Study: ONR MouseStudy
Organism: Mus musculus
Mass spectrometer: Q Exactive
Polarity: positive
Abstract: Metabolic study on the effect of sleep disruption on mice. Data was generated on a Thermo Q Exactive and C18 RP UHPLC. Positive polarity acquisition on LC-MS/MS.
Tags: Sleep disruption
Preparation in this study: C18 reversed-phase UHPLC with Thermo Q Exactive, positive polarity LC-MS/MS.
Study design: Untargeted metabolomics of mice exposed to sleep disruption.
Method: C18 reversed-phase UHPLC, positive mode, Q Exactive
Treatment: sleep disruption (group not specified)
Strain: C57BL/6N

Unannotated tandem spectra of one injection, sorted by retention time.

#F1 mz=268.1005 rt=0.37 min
strong (>30%): 136.062 137.046
medium (5-30%): 86.097 137.066 197.056 268.101
weak (<5%): 132.102 208.072 250.082

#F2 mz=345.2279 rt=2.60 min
strong (>30%): 67.055 69.070 70.065 79.055 81.070 84.081 86.097 93.070 95.086 97.065 107.086 109.101 111.080 119.086 121.101 123.080 125.096 254.186 265.086 273.185 291.195 327.098

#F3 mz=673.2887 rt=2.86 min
strong (>30%): 343.165 344.173
medium (5-30%): 285.159 345.176 673.289
weak (<5%): 180.102 271.144 361.116 469.254 548.206

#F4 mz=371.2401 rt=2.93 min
strong (>30%): 371.241
weak (<5%): 70.065 81.070 84.081 86.096 93.070 95.086 107.086 109.101 119.085 121.101 123.117 124.076 125.096 145.101 147.117 159.117 182.092 253.194 299.199 317.212 353.248

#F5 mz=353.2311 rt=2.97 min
strong (>30%): 69.070 74.071 81.070 84.081 86.096 93.070 95.085 107.085 109.101 119.085 121.101 123.080 123.117 133.101 135.081 137.059 145.101 205.086 316.227 334.239 335.232 336.255

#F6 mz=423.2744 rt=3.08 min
strong (>30%): 81.070 86.096 93.070 95.086 107.086 111.080 116.071 121.101 145.101 147.117 159.117 175.112 211.147 229.156 323.234 341.246 351.233 353.247 359.257 369.243 371.258 387.254

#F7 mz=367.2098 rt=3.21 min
strong (>30%): 367.209
medium (5-30%): 180.102 267.174 331.188 349.200
weak (<5%): 69.070 81.070 83.086 84.081 93.070 95.085 107.085 109.101 121.101 126.091 269.190 285.184 287.200 303.194 315.196 333.204 348.218

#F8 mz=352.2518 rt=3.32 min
strong (>30%): 352.249
medium (5-30%): 81.070 93.070 95.085 109.101 121.101 123.117 159.117 180.102 210.058 290.211 308.221
weak (<5%): 69.070 105.070 107.086 109.065 133.101 145.101 204.175 317.213 333.205 334.238

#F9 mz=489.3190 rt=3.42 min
strong (>30%): 81.070 93.070 95.086 105.070 107.085 109.101 119.086 121.101 131.086 133.101 135.117 140.068 145.101 147.117 157.101 159.117 161.133 171.117 173.132 175.148 185.132 187.148

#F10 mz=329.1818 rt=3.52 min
strong (>30%): 329.183
medium (5-30%): 67.054 81.070 83.086 95.085 97.101 99.080 100.112 107.086 109.101 121.101 144.138 148.073 184.133 202.144 293.210
weak (<5%): 93.070 119.085 130.050 133.101 135.117 173.118

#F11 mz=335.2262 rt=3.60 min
strong (>30%): 69.070 81.070 93.070 95.086 105.070 107.086 109.101 119.086 121.101 123.117 131.086 133.101 135.117 137.096 145.102 147.117 159.117 165.091 219.175 271.206 299.200 317.213

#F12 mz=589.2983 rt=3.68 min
strong (>30%): 346.191 348.207 464.218 465.224 589.302
medium (5-30%): 297.123 299.138 301.154 333.183 347.195 349.211 392.197 405.204 406.212 407.215 421.235 447.215 466.230
weak (<5%): 334.186 393.200 422.240

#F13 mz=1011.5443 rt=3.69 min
strong (>30%): 355.263 373.274
medium (5-30%): 356.267 374.277 408.311
weak (<5%): 213.163 337.252 391.284 409.315

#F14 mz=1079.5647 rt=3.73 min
strong (>30%): 299.138 466.233 591.317
medium (5-30%): 300.142 343.166 344.168 464.219 465.223 467.237 589.300 590.305 592.320
weak (<5%): 126.091 348.207 355.262

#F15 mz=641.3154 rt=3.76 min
strong (>30%): 180.102 301.154 303.169 429.165
medium (5-30%): 86.097 124.076 148.075 150.091 162.091 181.105 206.081 210.113 232.118 273.160 301.100 308.113 373.120 374.128 398.207 430.169 431.182 498.210

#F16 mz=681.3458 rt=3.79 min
strong (>30%): 192.102
medium (5-30%): 124.076 166.087 180.102 193.105 194.118 204.102 220.097 264.086 266.102 291.169 301.154 302.157 303.171 317.186 327.170 343.165 389.171
weak (<5%): 168.102 178.086 218.081 344.173

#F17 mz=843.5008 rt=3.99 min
strong (>30%): 337.177 355.188
medium (5-30%): 338.180 355.245 356.192 511.302 512.305

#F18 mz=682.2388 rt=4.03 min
strong (>30%): 526.139 527.144 682.243
medium (5-30%): 180.102 299.139 467.129 525.132 650.216
weak (<5%): 84.081 86.097 301.155 526.221 651.219

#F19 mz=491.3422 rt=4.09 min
strong (>30%): 81.070 93.070 95.086 97.065 100.076 107.086 109.101 119.085 121.101 133.101 135.117 145.101 147.117 149.096 159.117 161.133 173.132 175.148 185.132 187.148 199.148 455.315

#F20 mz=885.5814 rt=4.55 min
strong (>30%): 413.266
medium (5-30%): 414.269 414.301 495.307 496.310

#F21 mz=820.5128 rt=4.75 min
strong (>30%): 429.240 430.244
medium (5-30%): 431.236 447.241
weak (<5%): 448.245 465.253

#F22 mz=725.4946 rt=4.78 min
strong (>30%): 335.219 336.222 337.234 412.254 413.265
medium (5-30%): 411.250 414.267
weak (<5%): 338.236

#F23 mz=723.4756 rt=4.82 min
strong (>30%): 335.219 411.251
medium (5-30%): 336.222 412.255

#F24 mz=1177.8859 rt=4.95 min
strong (>30%): 357.279
medium (5-30%): 215.180 339.268 358.282 375.289
weak (<5%): 81.070 135.117 149.132 161.132 175.148 189.164 195.138 221.154 243.211 247.169 321.257
